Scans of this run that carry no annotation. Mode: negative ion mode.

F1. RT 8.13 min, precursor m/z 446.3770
163.0760 | 37%; 173.1357 | 3%; 246.0218 | 4%; 255.9433 | 3%; 446.3776 | 100%

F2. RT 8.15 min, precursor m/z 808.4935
58.0325 | 48%; 60.9882 | 100%; 184.2287 | 56%; 259.0978 | 56%; 329.7725 | 48%; 544.7363 | 61%

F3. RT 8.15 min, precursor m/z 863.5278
101.8635 | 28%; 213.0148 | 100%; 275.3376 | 33%; 302.1945 | 44%; 309.9089 | 27%; 435.0219 | 42%; 448.0207 | 29%; 698.5777 | 35%; 830.2490 | 34%

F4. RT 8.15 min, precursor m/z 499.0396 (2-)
51.5213 | 12%; 60.8135 | 18%; 80.1867 | 12%; 101.6233 | 13%; 128.5063 | 13%; 142.6306 | 13%; 180.4641 | 12%; 193.7850 | 12%; 213.0132 | 16%; 215.6652 | 35%; 215.6919 | 39%; 302.2324 | 16%; 406.0710 | 13%; 453.0338 | 100%

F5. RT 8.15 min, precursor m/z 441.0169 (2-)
60.8133 | 4%; 76.0254 | 4%; 94.8612 | 3%; 95.6008 | 3%; 96.9592 | 6%; 103.7049 | 3%; 118.2321 | 4%; 171.3260 | 4%; 215.6579 | 16%; 215.6831 | 9%; 441.0166 | 100%

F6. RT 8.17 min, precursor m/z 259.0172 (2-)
60.9877 | 1%; 143.0105 | 10%; 163.0172 | 2%; 189.0163 | 1%; 190.9923 | 1%; 192.9888 | 3%; 211.0159 | 3%; 213.0140 | 24%; 218.9874 | 1%; 230.9862 | 1%; 231.0251 | 1%; 239.0152 | 6%; 257.0038 | 2%; 259.0175 | 100%

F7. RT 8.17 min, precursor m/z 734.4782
56.9226 | 29%; 85.9456 | 28%; 110.0074 | 31%; 111.0288 | 27%; 149.8654 | 35%; 217.9444 | 100%; 217.9661 | 34%; 277.2188 | 86%; 426.8082 | 30%; 673.5390 | 35%

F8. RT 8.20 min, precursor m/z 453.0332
60.9881 | 12%; 114.1414 | 5%; 143.0106 | 24%; 165.1960 | 5%; 213.0144 | 54%; 239.0125 | 6%; 302.1815 | 5%; 442.3823 | 6%; 453.0349 | 100%

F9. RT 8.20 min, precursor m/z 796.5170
60.9885 | 93%; 190.0193 | 47%; 274.0997 | 41%; 279.2339 | 58%; 302.1891 | 100%; 751.4862 | 46%

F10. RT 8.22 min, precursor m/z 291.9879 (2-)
60.9920 | 4%; 77.9641 | 3%; 121.5797 | 2%; 228.0250 | 92%; 291.9872 | 100%

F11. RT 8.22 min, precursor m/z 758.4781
60.9859 | 100%; 364.0340 | 45%; 391.8866 | 46%; 744.9329 | 46%; 756.2617 | 47%

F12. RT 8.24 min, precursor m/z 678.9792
57.0532 | 12%; 60.9895 | 33%; 166.9920 | 100%; 314.9875 | 20%; 397.4324 | 17%; 555.0613 | 13%; 625.9010 | 14%; 678.9786 | 21%

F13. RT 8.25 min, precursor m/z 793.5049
60.9851 | 100%; 69.0301 | 43%; 76.1022 | 44%; 186.9774 | 49%; 255.2337 | 88%; 344.2443 | 55%; 572.0063 | 51%

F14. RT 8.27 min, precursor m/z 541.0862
60.9878 | 6%; 60.9909 | 4%; 176.8097 | 3%; 195.0237 | 6%; 213.0137 | 49%; 231.0248 | 4%; 257.0042 | 4%; 451.9777 | 3%; 497.0957 | 100%

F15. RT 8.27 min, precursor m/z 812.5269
60.9887 | 100%; 277.2194 | 40%; 302.2416 | 43%; 325.1031 | 35%; 463.0551 | 45%; 488.7565 | 35%

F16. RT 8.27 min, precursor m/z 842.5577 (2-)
129.5108 | 24%; 141.4918 | 27%; 154.7816 | 28%; 157.0761 | 26%; 255.2330 | 100%; 301.2165 | 37%; 319.2267 | 38%; 340.4189 | 31%; 391.9792 | 22%; 586.7721 | 26%; 669.6077 | 25%

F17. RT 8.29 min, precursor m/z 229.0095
229.0091 | 100%

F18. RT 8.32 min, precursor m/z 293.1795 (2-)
60.9873 | 2%; 92.9947 | 2%; 96.9590 | 50%; 193.1597 | 4%; 216.9901 | 1%; 229.0286 | 5%; 233.0031 | 1%; 242.9870 | 1%; 244.9847 | 1%; 252.9901 | 3%; 272.9979 | 1%; 293.1793 | 100%

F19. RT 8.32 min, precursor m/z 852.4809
60.9874 | 73%; 78.9580 | 100%; 277.2186 | 77%; 332.0661 | 57%; 421.8573 | 64%

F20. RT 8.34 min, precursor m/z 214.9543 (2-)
55.7389 | 10%; 60.6344 | 14%; 96.9592 | 13%; 97.5425 | 11%; 116.9949 | 14%; 125.8721 | 20%; 128.9950 | 33%; 155.7786 | 11%; 166.9921 | 64%; 167.0087 | 17%; 174.9998 | 15%; 194.9872 | 100%; 195.0067 | 26%; 218.9520 | 25%

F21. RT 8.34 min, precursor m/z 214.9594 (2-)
51.5601 | 13%; 60.9872 | 25%; 60.9902 | 17%; 63.1311 | 15%; 74.9060 | 14%; 86.2697 | 13%; 116.9947 | 17%; 125.8723 | 12%; 128.9953 | 33%; 153.1277 | 13%; 166.9924 | 70%; 167.0072 | 18%; 194.9868 | 100%; 195.0049 | 24%

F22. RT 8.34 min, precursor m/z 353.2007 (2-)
50.4959 | 3%; 60.9895 | 9%; 77.6838 | 4%; 96.9589 | 35%; 112.7897 | 4%; 135.3348 | 4%; 216.9894 | 4%; 266.9869 | 6%; 312.9913 | 7%; 353.2003 | 100%

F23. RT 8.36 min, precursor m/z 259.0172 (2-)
60.7098 | 2%; 143.0107 | 9%; 163.0175 | 2%; 189.0165 | 2%; 192.9888 | 3%; 211.0159 | 2%; 213.0140 | 27%; 217.0248 | 2%; 217.0505 | 1%; 218.9875 | 2%; 238.9921 | 3%; 239.0161 | 5%; 257.0032 | 2%; 259.0176 | 100%

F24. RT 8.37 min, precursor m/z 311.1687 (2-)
53.1961 | 1%; 62.9086 | 1%; 64.0475 | 1%; 75.7243 | 1%; 128.9695 | 1%; 174.4726 | 1%; 175.1422 | 1%; 183.0114 | 8%; 184.0182 | 2%; 217.9445 | 5%; 250.9934 | 3%; 290.9830 | 8%; 293.2126 | 2%; 311.1689 | 100%

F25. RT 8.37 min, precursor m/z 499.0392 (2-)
56.9734 | 9%; 59.6133 | 10%; 60.8627 | 11%; 60.8657 | 11%; 152.7764 | 8%; 177.0014 | 9%; 185.5893 | 12%; 213.0149 | 11%; 213.4454 | 9%; 215.2891 | 73%; 287.9755 | 9%; 303.4900 | 10%; 347.4979 | 10%; 453.0338 | 100%

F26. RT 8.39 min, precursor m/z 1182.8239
144.9137 | 89%; 195.1571 | 94%; 235.0416 | 100%; 258.0762 | 99%

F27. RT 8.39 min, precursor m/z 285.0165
64.9663 | 7%; 69.9350 | 6%; 92.8712 | 6%; 94.1029 | 7%; 94.9805 | 6%; 123.0259 | 7%; 136.9613 | 7%; 152.1622 | 7%; 182.0138 | 9%; 216.9884 | 23%; 244.9833 | 27%; 246.8780 | 7%; 257.0219 | 100%; 264.9874 | 42%

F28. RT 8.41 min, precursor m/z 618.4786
333.2126 | 10%; 335.6504 | 6%; 350.2379 | 56%; 364.2523 | 12%; 392.2484 | 12%; 400.4624 | 7%; 432.8439 | 6%; 618.4754 | 100%

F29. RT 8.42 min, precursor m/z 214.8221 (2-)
53.1027 | 11%; 60.9891 | 23%; 104.4258 | 10%; 116.9949 | 14%; 125.8725 | 17%; 126.8805 | 10%; 128.9948 | 21%; 148.0852 | 10%; 153.1273 | 13%; 156.1678 | 10%; 166.9921 | 58%; 175.0011 | 11%; 194.9869 | 100%; 195.0067 | 28%

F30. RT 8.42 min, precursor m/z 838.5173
218.9336 | 68%; 218.9536 | 100%; 303.2327 | 66%; 381.8633 | 57%; 392.7969 | 55%; 668.5823 | 49%

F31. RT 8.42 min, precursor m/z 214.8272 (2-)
55.8392 | 12%; 81.3153 | 12%; 116.9946 | 16%; 125.8726 | 19%; 128.9944 | 30%; 153.1275 | 15%; 166.9919 | 59%; 171.2795 | 12%; 172.8205 | 12%; 181.6365 | 13%; 194.9871 | 100%; 195.0063 | 25%; 197.1188 | 18%; 218.9380 | 37%

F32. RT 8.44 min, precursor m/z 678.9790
58.0477 | 8%; 60.9901 | 15%; 95.0479 | 8%; 166.9920 | 100%; 204.1537 | 8%; 314.9861 | 15%; 656.1628 | 8%

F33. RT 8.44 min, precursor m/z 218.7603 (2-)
53.6110 | 19%; 60.6373 | 27%; 74.6353 | 17%; 126.4745 | 21%; 132.9891 | 37%; 154.9910 | 29%; 166.2086 | 18%; 170.9861 | 50%; 178.9921 | 92%; 190.9903 | 28%; 198.9811 | 100%; 198.9988 | 100%; 201.4716 | 18%; 235.0540 | 21%

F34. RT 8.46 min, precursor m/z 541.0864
57.0037 | 5%; 60.9902 | 9%; 171.1862 | 5%; 195.0235 | 6%; 213.0139 | 76%; 239.0478 | 4%; 240.2552 | 5%; 302.1919 | 10%; 494.5537 | 6%; 497.0951 | 100%

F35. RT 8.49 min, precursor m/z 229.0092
229.0092 | 100%

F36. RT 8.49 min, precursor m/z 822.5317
60.9913 | 31%; 78.9576 | 15%; 98.0972 | 14%; 227.2012 | 100%; 255.8460 | 14%; 279.2324 | 51%; 280.2355 | 33%; 283.2449 | 28%; 327.2323 | 66%; 332.2665 | 28%; 640.5608 | 15%; 705.2662 | 18%

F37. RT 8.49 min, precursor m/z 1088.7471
101.0707 | 21%; 105.9634 | 24%; 143.1179 | 38%; 155.0813 | 54%; 186.1243 | 52%; 196.0201 | 19%; 197.1290 | 100%; 256.2037 | 24%; 590.9401 | 26%; 893.6194 | 29%; 1088.7487 | 23%

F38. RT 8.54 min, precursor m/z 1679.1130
162.7450 | 16%; 277.2182 | 46%; 279.2317 | 100%; 280.2369 | 25%; 302.2393 | 36%; 303.2334 | 71%; 624.7417 | 17%

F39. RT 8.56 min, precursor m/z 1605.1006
257.6757 | 5%; 266.4029 | 5%; 277.2172 | 35%; 279.2335 | 100%; 279.2684 | 9%; 280.2372 | 23%; 430.8679 | 5%; 503.6260 | 5%; 696.5805 | 5%; 740.4061 | 6%; 764.5215 | 11%; 765.5277 | 6%; 901.7284 | 5%; 1040.3071 | 6%

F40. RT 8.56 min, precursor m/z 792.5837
60.9867 | 57%; 82.3836 | 27%; 100.2262 | 27%; 103.2899 | 28%; 124.5675 | 26%; 309.4733 | 38%; 792.5854 | 100%

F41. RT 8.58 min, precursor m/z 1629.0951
142.8959 | 9%; 156.7382 | 8%; 253.2179 | 33%; 254.2223 | 9%; 277.2181 | 35%; 279.2332 | 100%; 280.2368 | 24%; 283.2430 | 13%; 299.4127 | 9%; 327.2333 | 27%; 552.3427 | 8%; 764.5191 | 13%; 788.5206 | 10%; 895.1646 | 8%

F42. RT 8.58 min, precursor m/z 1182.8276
108.8698 | 65%; 115.0133 | 66%; 149.0596 | 60%; 155.0820 | 100%; 254.1841 | 76%; 352.9501 | 67%; 441.1063 | 80%

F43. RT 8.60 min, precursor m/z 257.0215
60.9961 | 13%; 80.0042 | 7%; 190.9926 | 7%; 209.0023 | 7%; 213.0141 | 100%; 216.9897 | 31%; 217.0098 | 6%; 228.9893 | 17%; 236.9972 | 18%; 257.0247 | 94%

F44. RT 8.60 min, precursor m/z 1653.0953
127.2690 | 15%; 253.2180 | 100%; 283.2442 | 18%; 327.2346 | 60%; 416.2682 | 12%; 497.9395 | 14%; 788.5221 | 24%; 1312.1115 | 14%

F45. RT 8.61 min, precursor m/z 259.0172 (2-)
143.0104 | 9%; 154.9929 | 2%; 163.0167 | 2%; 174.9969 | 1%; 189.0151 | 1%; 192.9888 | 3%; 211.0158 | 3%; 212.9919 | 2%; 213.0141 | 24%; 217.9079 | 2%; 218.9872 | 3%; 238.9876 | 1%; 239.0140 | 7%; 259.0175 | 100%

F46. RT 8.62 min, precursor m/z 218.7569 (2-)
60.9840 | 30%; 91.0532 | 19%; 132.9899 | 32%; 154.9912 | 24%; 170.9866 | 49%; 178.9913 | 81%; 179.9068 | 19%; 181.6659 | 18%; 190.9912 | 33%; 191.5923 | 17%; 198.9810 | 100%; 198.9995 | 87%; 214.8100 | 69%; 214.8361 | 88%

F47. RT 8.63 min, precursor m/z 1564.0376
148.3517 | 26%; 187.9340 | 26%; 277.2187 | 82%; 279.2326 | 39%; 302.1896 | 61%; 303.2330 | 100%; 310.1938 | 30%; 432.1592 | 29%; 443.2186 | 25%; 498.5219 | 32%; 498.6257 | 26%; 854.8791 | 27%

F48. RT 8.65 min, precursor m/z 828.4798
60.9893 | 97%; 67.0902 | 33%; 73.9209 | 41%; 91.1213 | 37%; 126.0788 | 37%; 303.2339 | 100%; 401.6632 | 37%; 578.4106 | 40%; 796.5806 | 41%

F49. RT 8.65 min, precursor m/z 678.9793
56.9405 | 7%; 166.9917 | 100%; 302.1902 | 8%; 314.9856 | 13%; 654.1832 | 8%

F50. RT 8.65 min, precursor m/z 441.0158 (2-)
60.9039 | 6%; 60.9069 | 9%; 96.9590 | 6%; 98.2351 | 4%; 98.3578 | 4%; 109.6236 | 4%; 119.2325 | 4%; 178.0371 | 4%; 193.6313 | 4%; 212.9579 | 4%; 215.0871 | 33%; 220.8438 | 5%; 302.2332 | 8%; 441.0157 | 100%

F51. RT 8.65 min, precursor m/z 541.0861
60.9044 | 6%; 118.9108 | 4%; 195.0235 | 8%; 204.1940 | 5%; 213.0139 | 81%; 214.0194 | 5%; 215.0837 | 34%; 270.0940 | 5%; 302.1918 | 7%; 351.8844 | 5%; 443.5406 | 5%; 497.0947 | 100%

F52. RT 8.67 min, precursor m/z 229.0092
229.0091 | 100%

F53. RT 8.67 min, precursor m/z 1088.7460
101.0712 | 40%; 143.1181 | 76%; 155.0822 | 100%; 186.1243 | 71%; 197.1294 | 88%; 207.1499 | 34%; 256.2018 | 47%; 282.1822 | 36%; 302.2343 | 66%; 324.1429 | 32%; 508.3545 | 56%; 868.5946 | 32%; 1079.0575 | 36%; 1088.7471 | 78%

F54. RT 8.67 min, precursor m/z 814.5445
60.9870 | 14%; 78.9582 | 9%; 168.0430 | 9%; 216.1413 | 6%; 279.2328 | 100%; 303.2350 | 7%; 327.2345 | 8%; 516.8340 | 7%

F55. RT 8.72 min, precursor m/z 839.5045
60.9922 | 42%; 279.2334 | 90%; 281.2487 | 100%; 328.2288 | 21%; 637.1982 | 20%; 690.0092 | 21%

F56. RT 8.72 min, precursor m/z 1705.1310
154.6793 | 15%; 168.0411 | 12%; 236.3917 | 12%; 239.6907 | 12%; 279.2323 | 100%; 280.2362 | 21%; 280.2705 | 14%; 283.2404 | 19%; 327.2335 | 49%; 712.5864 | 22%; 921.8246 | 16%; 1491.2001 | 16%

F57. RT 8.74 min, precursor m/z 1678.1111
117.0072 | 11%; 135.9929 | 11%; 189.7252 | 10%; 214.9027 | 100%; 253.2158 | 14%; 279.2323 | 40%; 302.1911 | 23%; 327.2355 | 23%; 485.6393 | 11%; 619.3871 | 14%; 796.9232 | 12%; 1029.8494 | 14%

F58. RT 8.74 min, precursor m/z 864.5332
60.9898 | 59%; 143.9552 | 33%; 213.0145 | 100%; 234.2210 | 33%; 279.2319 | 37%; 651.4066 | 39%

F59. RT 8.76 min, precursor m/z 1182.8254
87.1070 | 58%; 197.1277 | 69%; 712.8170 | 100%; 714.3029 | 61%

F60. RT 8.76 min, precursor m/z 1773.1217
125.6904 | 40%; 126.7763 | 55%; 129.3062 | 45%; 134.9279 | 43%; 139.3920 | 45%; 161.3406 | 46%; 276.0212 | 42%; 279.2339 | 50%; 302.2399 | 88%; 657.0817 | 47%; 711.7007 | 100%; 839.6588 | 57%

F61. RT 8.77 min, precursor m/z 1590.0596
140.0101 | 14%; 253.2179 | 100%; 273.3950 | 13%; 283.2433 | 28%; 303.2318 | 22%; 327.2332 | 58%; 414.6692 | 13%; 458.7332 | 15%; 683.5822 | 14%; 712.5784 | 27%; 760.4952 | 14%; 1077.5015 | 13%; 1148.3639 | 14%

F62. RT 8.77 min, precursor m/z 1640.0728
128.8019 | 16%; 268.7127 | 15%; 303.2349 | 100%; 327.2325 | 34%; 456.9861 | 20%; 712.5932 | 33%; 1401.5984 | 19%

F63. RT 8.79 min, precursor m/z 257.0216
60.9907 | 10%; 144.9790 | 5%; 183.9587 | 6%; 190.9921 | 7%; 213.0141 | 100%; 216.9888 | 28%; 228.9896 | 15%; 236.9961 | 10%

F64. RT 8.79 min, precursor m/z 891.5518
68.0241 | 62%; 72.8994 | 71%; 122.8551 | 53%; 126.9894 | 56%; 302.2392 | 100%; 306.3780 | 67%; 327.1462 | 65%; 357.2234 | 65%; 611.1328 | 65%; 875.2246 | 93%

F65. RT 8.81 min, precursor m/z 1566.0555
140.0105 | 6%; 207.5535 | 6%; 253.2184 | 12%; 277.2183 | 29%; 279.2334 | 100%; 299.5436 | 6%; 302.1841 | 6%; 327.2358 | 8%; 654.4799 | 7%; 713.2787 | 6%; 736.4857 | 8%; 1132.5146 | 7%

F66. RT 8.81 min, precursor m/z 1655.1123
219.2383 | 14%; 253.2168 | 40%; 254.9781 | 12%; 279.2337 | 34%; 302.6109 | 13%; 303.2339 | 100%; 304.2341 | 26%; 327.2349 | 20%; 524.6384 | 14%; 544.9623 | 14%; 559.9815 | 15%; 711.5513 | 27%; 757.6376 | 19%; 1208.1538 | 17%

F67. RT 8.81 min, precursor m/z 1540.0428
168.4564 | 15%; 218.8330 | 41%; 253.2175 | 100%; 274.4369 | 15%; 283.2439 | 31%; 327.2340 | 73%; 939.8463 | 14%; 1040.8127 | 15%; 1295.4067 | 15%; 1488.4596 | 16%

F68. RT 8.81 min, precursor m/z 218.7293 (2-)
60.6388 | 24%; 108.7323 | 18%; 118.0789 | 19%; 132.9894 | 31%; 147.0259 | 21%; 148.8645 | 16%; 154.9919 | 20%; 170.9867 | 66%; 178.9925 | 100%; 180.5096 | 18%; 190.9918 | 21%; 198.9817 | 98%; 198.9987 | 81%; 220.4906 | 16%

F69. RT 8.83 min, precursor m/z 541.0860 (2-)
52.6332 | 5%; 60.9906 | 12%; 81.3235 | 5%; 166.3791 | 4%; 177.0548 | 4%; 192.0755 | 4%; 195.0237 | 10%; 213.0141 | 65%; 240.8431 | 4%; 263.5671 | 4%; 302.2337 | 9%; 497.0966 | 100%; 497.1791 | 8%; 525.0646 | 6%

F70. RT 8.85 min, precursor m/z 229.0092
229.0092 | 100%

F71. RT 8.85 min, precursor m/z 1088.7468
143.1182 | 57%; 155.0811 | 43%; 186.1248 | 37%; 197.1290 | 100%; 244.9977 | 28%; 256.2020 | 43%; 498.8369 | 26%; 525.2451 | 26%; 532.2368 | 28%; 590.3477 | 26%; 666.4916 | 28%; 737.5267 | 29%; 893.6111 | 51%; 1088.7452 | 41%

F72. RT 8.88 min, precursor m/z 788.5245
59.0126 | 10%; 60.9976 | 16%; 78.9578 | 15%; 133.1012 | 7%; 168.0426 | 15%; 218.1827 | 7%; 224.0710 | 7%; 253.2176 | 14%; 255.2330 | 100%; 281.2269 | 30%; 302.2362 | 28%; 308.8423 | 7%; 325.2174 | 11%; 711.9057 | 13%

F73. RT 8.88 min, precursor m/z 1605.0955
155.3364 | 5%; 168.0415 | 5%; 168.4283 | 4%; 224.0681 | 5%; 253.2171 | 75%; 254.2195 | 11%; 294.3038 | 5%; 303.2326 | 100%; 304.2368 | 28%; 478.2964 | 7%; 750.1979 | 6%; 764.5195 | 18%; 765.5216 | 12%; 769.2951 | 5%

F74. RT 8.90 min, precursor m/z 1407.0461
193.8413 | 6%; 209.2482 | 6%; 253.2170 | 43%; 259.2430 | 7%; 303.2324 | 79%; 317.2162 | 6%; 357.4068 | 5%; 523.9904 | 6%; 627.4993 | 100%; 739.5734 | 6%; 764.5267 | 13%

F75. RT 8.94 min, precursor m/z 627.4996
60.9945 | 17%; 93.0117 | 8%; 214.7741 | 26%; 214.8006 | 48%; 236.2745 | 8%; 627.4993 | 100%

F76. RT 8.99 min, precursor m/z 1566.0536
122.2829 | 22%; 146.5940 | 22%; 209.6175 | 22%; 233.4528 | 20%; 253.2184 | 71%; 279.2335 | 77%; 283.2434 | 68%; 327.2325 | 100%; 398.1938 | 21%; 412.0232 | 21%; 511.5302 | 25%; 713.2250 | 33%; 1425.1938 | 28%

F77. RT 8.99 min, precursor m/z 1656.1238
120.1732 | 3%; 168.0426 | 8%; 224.0693 | 4%; 259.2456 | 9%; 279.2334 | 90%; 279.2673 | 6%; 303.2335 | 100%; 504.3105 | 10%; 712.3438 | 4%; 789.7672 | 3%; 790.5392 | 32%; 966.2208 | 4%; 1084.1187 | 4%

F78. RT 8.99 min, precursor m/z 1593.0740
140.0112 | 12%; 196.0384 | 8%; 229.1974 | 5%; 279.2329 | 100%; 280.2376 | 19%; 283.2440 | 28%; 284.2466 | 8%; 303.2336 | 12%; 327.2337 | 66%; 328.2370 | 14%; 476.2784 | 10%; 713.3837 | 8%; 786.5056 | 11%; 787.5115 | 8%

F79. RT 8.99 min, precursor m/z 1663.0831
152.9952 | 21%; 223.0007 | 11%; 241.0118 | 53%; 255.2332 | 92%; 259.2442 | 6%; 297.0388 | 8%; 302.2440 | 8%; 303.2329 | 51%; 391.2251 | 18%; 553.2780 | 15%; 592.4472 | 4%; 713.4321 | 7%; 857.5218 | 100%; 1313.1013 | 4%

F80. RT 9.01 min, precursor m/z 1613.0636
152.9951 | 32%; 223.0000 | 8%; 241.0122 | 26%; 255.2329 | 100%; 256.2377 | 13%; 303.2322 | 30%; 391.2250 | 21%; 409.2339 | 7%; 463.2195 | 4%; 553.2756 | 5%; 655.7507 | 3%; 710.7651 | 5%; 719.4688 | 5%; 857.5209 | 44%

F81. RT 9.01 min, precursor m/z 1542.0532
108.7918 | 7%; 140.0111 | 12%; 140.6505 | 8%; 248.3046 | 9%; 253.2165 | 7%; 279.2335 | 100%; 283.2433 | 31%; 303.2335 | 24%; 327.2329 | 68%; 476.2772 | 11%; 703.4822 | 7%; 786.5143 | 10%; 1054.4056 | 8%; 1450.5038 | 9%

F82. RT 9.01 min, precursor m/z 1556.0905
151.9862 | 3%; 227.8610 | 3%; 253.2171 | 43%; 279.2331 | 100%; 279.2676 | 6%; 478.2904 | 4%; 710.9505 | 3%; 711.0842 | 3%; 740.5204 | 17%; 972.9390 | 3%; 1040.8865 | 3%

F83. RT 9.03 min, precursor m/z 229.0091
229.0094 | 100%

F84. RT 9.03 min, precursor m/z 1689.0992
152.9956 | 23%; 204.1501 | 7%; 223.0020 | 14%; 241.0114 | 58%; 255.2337 | 14%; 259.0227 | 7%; 281.2488 | 100%; 297.0391 | 7%; 302.1924 | 13%; 303.2338 | 52%; 417.2409 | 16%; 579.2965 | 9%; 883.5352 | 82%; 1369.9723 | 7%

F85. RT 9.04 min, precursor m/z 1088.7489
142.9377 | 25%; 143.1180 | 62%; 148.1337 | 24%; 155.0820 | 60%; 186.1243 | 42%; 197.1290 | 100%; 256.2038 | 48%; 363.7902 | 36%; 508.3542 | 29%; 893.6133 | 34%; 1088.7371 | 30%

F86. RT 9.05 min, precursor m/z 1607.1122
168.0426 | 6%; 224.0689 | 3%; 253.2179 | 30%; 254.2198 | 5%; 279.2333 | 100%; 280.2366 | 21%; 302.1940 | 3%; 303.2334 | 47%; 304.2364 | 13%; 504.3110 | 4%; 740.5294 | 8%; 741.5265 | 6%; 790.5415 | 7%; 791.5451 | 6%

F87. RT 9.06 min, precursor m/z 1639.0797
152.9955 | 36%; 175.6478 | 7%; 223.0016 | 14%; 241.0116 | 75%; 255.2338 | 27%; 259.2416 | 11%; 281.2491 | 100%; 302.1809 | 11%; 303.2342 | 50%; 315.0469 | 8%; 417.2386 | 18%; 579.2941 | 12%; 883.5376 | 95%; 1387.3409 | 7%

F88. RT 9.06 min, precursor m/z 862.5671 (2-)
120.9306 | 54%; 125.6196 | 53%; 248.0784 | 53%; 267.2341 | 100%; 284.0511 | 72%; 435.0208 | 96%

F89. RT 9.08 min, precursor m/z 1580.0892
114.3394 | 5%; 136.6241 | 5%; 218.8287 | 13%; 253.2167 | 38%; 255.2327 | 32%; 257.2308 | 7%; 279.2332 | 100%; 301.2170 | 37%; 303.2353 | 8%; 474.6005 | 5%; 478.2910 | 5%; 740.5205 | 16%; 764.5219 | 15%; 1303.1248 | 7%

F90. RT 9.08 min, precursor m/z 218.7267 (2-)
53.2375 | 19%; 59.6239 | 25%; 60.6395 | 25%; 62.8662 | 19%; 73.7678 | 17%; 88.5387 | 18%; 132.9896 | 34%; 154.9916 | 26%; 170.9865 | 69%; 178.9922 | 86%; 179.0095 | 31%; 198.9806 | 100%; 198.9994 | 99%; 238.8297 | 18%

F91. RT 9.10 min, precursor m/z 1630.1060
160.9235 | 11%; 191.2874 | 11%; 254.5837 | 12%; 255.2330 | 57%; 257.2260 | 16%; 279.2026 | 12%; 279.2311 | 55%; 301.2158 | 70%; 302.1888 | 30%; 303.2326 | 100%; 710.0145 | 20%; 764.5195 | 29%; 790.5375 | 30%; 999.5708 | 15%

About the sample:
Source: Mus musculus
Mass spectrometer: Thermo Q Exactive HF-X Orbitrap
Preparation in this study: Flash-frozen liver crushed, extracted with water/methanol/MTBE with EquiSplash internal standard, reconstituted in IPA; RP C18 BEH LC, positive/negative switching, top 5 DDA on Q Exactive.
Sample: material: liver; strain: C57BL/6J; extract: water/methanol/MTBE liquid-liquid partition; method: reversed phase C18 lipidomics, positive/negative switching; genotype: p53 K316P mutant
Data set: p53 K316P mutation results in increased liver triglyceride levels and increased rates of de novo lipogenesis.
